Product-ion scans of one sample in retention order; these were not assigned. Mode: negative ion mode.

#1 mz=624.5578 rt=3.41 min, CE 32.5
Vs (over 50%):
59.0125 / 308.2953 / 564.5396
S (20 to 50%):
92.0981 / 92.1040
M (5 to 20%):
60.9610 / 61.9868 / 71.9062 / 225.9089 / 237.2218 / 263.2377 / 266.2510 / 312.7288 / 361.3054 / 554.7756 / 600.7720

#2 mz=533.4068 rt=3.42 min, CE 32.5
Vs (over 50%):
59.0124 / 473.3853
S (20 to 50%):
92.0980
M (5 to 20%):
56.0841 / 170.2038 / 219.0868 / 281.7931 / 371.1117 / 457.3519

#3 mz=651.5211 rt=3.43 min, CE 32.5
Vs (over 50%):
59.0124
S (20 to 50%):
92.1022
M (5 to 20%):
105.8744 / 132.9009 / 366.2903 / 491.8385 / 543.5452 / 549.9972

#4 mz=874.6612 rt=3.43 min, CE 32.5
Vs (over 50%):
61.9869 / 92.0992
S (20 to 50%):
78.9576 / 92.1045 / 168.0419 / 255.2329 / 281.2497 / 309.2796 / 337.3112 / 800.6512
M (5 to 20%):
141.0154 / 271.0706 / 311.2936 / 404.4547 / 553.7465

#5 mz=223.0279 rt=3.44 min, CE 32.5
Vs (over 50%):
223.0280
W (up to 5%):
74.9894 / 92.1000 / 149.0088 / 156.9787

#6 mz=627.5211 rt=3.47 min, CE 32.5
Vs (over 50%):
59.0124
S (20 to 50%):
61.9869
M (5 to 20%):
92.1001
W (up to 5%):
179.2307 / 315.3421 / 481.8049 / 534.3222 / 534.4217 / 599.2276

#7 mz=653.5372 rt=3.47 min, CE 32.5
Vs (over 50%):
59.0124
M (5 to 20%):
92.1013 / 294.1563 / 340.2507
W (up to 5%):
413.0839

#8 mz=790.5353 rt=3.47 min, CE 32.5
Vs (over 50%):
253.2172 / 255.2322
S (20 to 50%):
59.0123 / 78.9574 / 168.0420 / 283.2671 / 327.2325 / 329.2491 / 472.9008 / 519.3483 / 734.8882
M (5 to 20%):
76.0235

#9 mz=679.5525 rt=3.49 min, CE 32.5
Vs (over 50%):
59.0124
M (5 to 20%):
92.1011 / 364.3575 / 387.0445
W (up to 5%):
61.9868 / 80.0785 / 88.9617 / 140.0249 / 436.1314

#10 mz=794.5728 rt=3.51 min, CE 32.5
Vs (over 50%):
283.2646 / 331.2643
S (20 to 50%):
92.0975 / 92.1035 / 255.2341 / 281.2466
M (5 to 20%):
59.0125 / 72.9839 / 135.9073 / 303.8802 / 389.8494 / 453.5495 / 714.2346

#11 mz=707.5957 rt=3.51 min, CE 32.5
Vs (over 50%):
61.9869
S (20 to 50%):
92.0980
M (5 to 20%):
59.0124 / 64.8991 / 92.1041 / 262.2752 / 273.1820 / 283.2354 / 425.1317 / 434.1509 / 653.2203

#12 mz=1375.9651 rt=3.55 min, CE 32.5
Vs (over 50%):
152.9947 / 281.2486
S (20 to 50%):
227.2021 / 255.2328 / 417.2419
M (5 to 20%):
183.1957 / 253.2168 / 362.3612 / 383.1609 / 391.2260 / 393.3316 / 435.2540 / 645.4526 / 673.4808
W (up to 5%):
181.2354

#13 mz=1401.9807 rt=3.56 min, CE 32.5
Vs (over 50%):
152.9949 / 281.2487
S (20 to 50%):
253.2170 / 255.2325 / 417.2418
M (5 to 20%):
227.2018 / 279.2332 / 391.2267 / 435.2514 / 671.4619 / 673.4777 / 1401.9635
W (up to 5%):
96.9679 / 148.1491 / 389.2071 / 605.8776 / 699.5072 / 880.1230 / 893.5140

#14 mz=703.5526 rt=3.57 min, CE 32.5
Vs (over 50%):
59.0124
M (5 to 20%):
92.0999 / 255.2338 / 312.8935 / 586.4899 / 615.4076 / 685.0833

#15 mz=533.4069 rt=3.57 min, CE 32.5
Vs (over 50%):
59.0125 / 473.3846
M (5 to 20%):
90.0040 / 219.0874 / 293.7611 / 383.4178 / 448.4783

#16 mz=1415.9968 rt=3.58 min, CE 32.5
Vs (over 50%):
152.9952 / 281.2484
S (20 to 50%):
255.2328 / 267.2323 / 417.2413
M (5 to 20%):
236.7392 / 747.9911 / 894.9400

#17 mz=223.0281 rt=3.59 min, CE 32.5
Vs (over 50%):
223.0277
S (20 to 50%):
92.1018
M (5 to 20%):
89.2520 / 92.2882 / 95.5939
W (up to 5%):
53.6628 / 58.5494 / 80.8079 / 97.4631

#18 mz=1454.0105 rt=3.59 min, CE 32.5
Vs (over 50%):
152.9948 / 279.2330 / 281.2487
S (20 to 50%):
417.2399
M (5 to 20%):
280.2364 / 282.8400 / 291.0817 / 335.3522 / 415.2287 / 469.8615 / 530.2167 / 591.3088 / 699.4996 / 755.3171

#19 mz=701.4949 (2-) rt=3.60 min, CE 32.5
Vs (over 50%):
255.2330 / 281.2491 / 641.5735
M (5 to 20%):
97.3417 / 152.9947 / 251.8453 / 371.7896 / 387.2738 / 405.4651 / 417.2401 / 467.0159 / 574.1509 / 625.5516 / 685.1591

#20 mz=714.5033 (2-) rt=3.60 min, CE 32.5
Vs (over 50%):
281.2483
S (20 to 50%):
255.2319
M (5 to 20%):
113.3896 / 114.3047 / 152.9942 / 178.6964 / 217.1184 / 224.2510 / 287.4137 / 306.4209 / 417.2404 / 493.3275 / 496.7673 / 805.1451

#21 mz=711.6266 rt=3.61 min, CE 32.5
Vs (over 50%):
61.9869
M (5 to 20%):
59.0124
W (up to 5%):
84.8887 / 104.8906 / 129.0488 / 248.2013 / 266.2605 / 276.3007

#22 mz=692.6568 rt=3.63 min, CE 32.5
Vs (over 50%):
59.0124
M (5 to 20%):
60.0522 / 92.1025 / 104.0905 / 414.6801 / 531.4234

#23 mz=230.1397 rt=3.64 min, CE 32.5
Vs (over 50%):
59.0123 / 92.0967 / 92.1029
M (5 to 20%):
67.9745 / 99.1151 / 102.9310

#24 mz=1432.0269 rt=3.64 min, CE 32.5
Vs (over 50%):
281.2487
S (20 to 50%):
152.9948 / 255.2327 / 283.2641 / 417.2408
M (5 to 20%):
282.2516 / 435.2502 / 673.4794 / 701.5129 / 1432.0327
W (up to 5%):
122.0455 / 153.9989 / 166.1571 / 176.1904 / 256.2372 / 341.6638 / 391.2242 / 418.2438 / 419.2545 / 573.8770 / 700.5054 / 898.3030

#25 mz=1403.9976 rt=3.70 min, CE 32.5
Vs (over 50%):
255.2330 / 281.2486
S (20 to 50%):
152.9948 / 417.2421 / 673.4819
M (5 to 20%):
391.2271 / 435.2516
W (up to 5%):
566.2341 / 1175.8877

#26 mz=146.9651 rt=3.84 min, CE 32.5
Vs (over 50%):
61.9869

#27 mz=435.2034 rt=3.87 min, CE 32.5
Vs (over 50%):
59.0124
M (5 to 20%):
83.9378 / 99.9875 / 398.2903 / 400.0554

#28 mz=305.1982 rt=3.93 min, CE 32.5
Vs (over 50%):
219.0875 / 289.1661 / 305.1975
M (5 to 20%):
50.9732 / 51.0775 / 59.0122 / 92.1042 / 218.2209 / 222.1483 / 224.8987 / 253.9582

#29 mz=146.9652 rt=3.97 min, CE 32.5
Vs (over 50%):
61.9869

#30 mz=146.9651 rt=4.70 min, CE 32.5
Vs (over 50%):
61.9869

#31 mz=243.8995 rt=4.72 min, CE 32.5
Vs (over 50%):
61.9869
S (20 to 50%):
197.9057
M (5 to 20%):
115.9193 / 243.8989
W (up to 5%):
51.0222 / 54.0642 / 56.9959 / 92.1005 / 100.9323 / 158.9749

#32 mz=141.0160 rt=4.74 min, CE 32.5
Vs (over 50%):
59.0124
W (up to 5%):
99.0051

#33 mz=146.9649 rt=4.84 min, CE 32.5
Vs (over 50%):
61.9869

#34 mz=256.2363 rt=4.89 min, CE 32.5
Vs (over 50%):
256.2365
W (up to 5%):
59.8049 / 60.8248 / 62.6889 / 68.4168 / 91.4179 / 119.2927 / 161.0226 / 212.3284 / 237.7869

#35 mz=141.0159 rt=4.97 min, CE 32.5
Vs (over 50%):
59.0124

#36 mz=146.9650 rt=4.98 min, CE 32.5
Vs (over 50%):
61.9869

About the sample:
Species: Homo sapiens
MS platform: Thermo Q Exactive Orbitrap
Extract: methanol
Method: negative ion mode, C18 reversed phase
Strain: A375
Material: melanoma cells
Run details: chromatography: Reversed phase; Phenomenex Kinetex C18 (30 x 2.1mm,1.7 um)
Title: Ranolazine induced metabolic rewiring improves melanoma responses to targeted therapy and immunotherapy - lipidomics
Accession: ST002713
